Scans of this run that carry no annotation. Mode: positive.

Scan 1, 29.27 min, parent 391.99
112.60; 3%,
149.02; 100%,
166.76; 47%,
260.37; 14%,
278.73; 70%,
279.59; 3%

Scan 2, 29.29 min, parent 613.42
287.75; 13%,
324.88; 14%,
350.37; 21%,
362.04; 51%,
368.68; 25%,
385.69; 17%,
419.23; 45%,
462.80; 78%,
497.43; 75%,
498.72; 66%,
574.20; 29%,
574.99; 100%,
591.17; 21%,
610.03; 21%

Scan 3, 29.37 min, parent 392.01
112.69; 4%,
148.98; 100%,
166.76; 53%,
259.84; 9%,
260.65; 16%,
278.69; 73%

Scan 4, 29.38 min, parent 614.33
258.42; 24%,
259.40; 27%,
278.67; 21%,
344.80; 26%,
362.43; 20%,
419.18; 22%,
462.82; 74%,
463.86; 47%,
498.95; 32%,
558.05; 21%,
568.93; 100%,
575.09; 21%,
576.00; 51%,
610.89; 26%

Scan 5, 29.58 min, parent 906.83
284.62; 13%,
298.47; 23%,
325.10; 18%,
325.98; 5%,
341.88; 6%,
354.89; 27%,
356.09; 4%,
357.81; 12%,
358.58; 34%,
359.51; 5%,
372.24; 4%,
428.78; 100%,
429.83; 9%

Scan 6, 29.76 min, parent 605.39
250.15; 4%,
278.68; 6%,
369.33; 4%,
409.87; 19%,
418.48; 12%,
447.09; 4%,
478.44; 3%,
483.09; 12%,
492.97; 15%,
493.63; 10%,
549.37; 38%,
594.97; 100%,
596.13; 12%

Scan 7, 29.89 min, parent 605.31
313.58; 19%,
354.11; 28%,
410.30; 7%,
415.83; 12%,
418.91; 11%,
425.85; 12%,
446.63; 7%,
481.88; 11%,
482.95; 18%,
493.17; 37%,
493.78; 7%,
549.21; 51%,
595.01; 100%,
595.85; 12%

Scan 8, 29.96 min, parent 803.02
380.85; 17%,
413.10; 100%,
511.00; 8%,
518.65; 10%,
563.35; 15%,
614.79; 33%,
627.46; 20%,
630.23; 14%,
631.30; 36%,
675.48; 12%,
689.21; 41%,
700.17; 11%,
711.82; 41%,
728.64; 91%

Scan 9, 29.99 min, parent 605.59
185.75; 21%,
306.19; 49%,
307.04; 14%,
313.95; 12%,
362.36; 33%,
409.83; 32%,
417.56; 23%,
418.67; 25%,
425.55; 36%,
492.88; 35%,
493.71; 15%,
549.14; 100%,
595.03; 80%,
595.90; 30%

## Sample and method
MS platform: LCQ Advantage
Study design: Pseudomonas aeruginosa PA14 was grown with or without the bile acid taurolithocholic acid (TLCA) to see how it alters specialized metabolism. Extracts were separated into fractions A-G and analysed by tandem MS, with media-only and media plus TLCA controls.
Sample: run type: medium control; treatment: untreated
Project: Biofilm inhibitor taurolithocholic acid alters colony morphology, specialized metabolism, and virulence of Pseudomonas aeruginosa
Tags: Bile acids, biofilms, taurolithocholic acid
MassIVE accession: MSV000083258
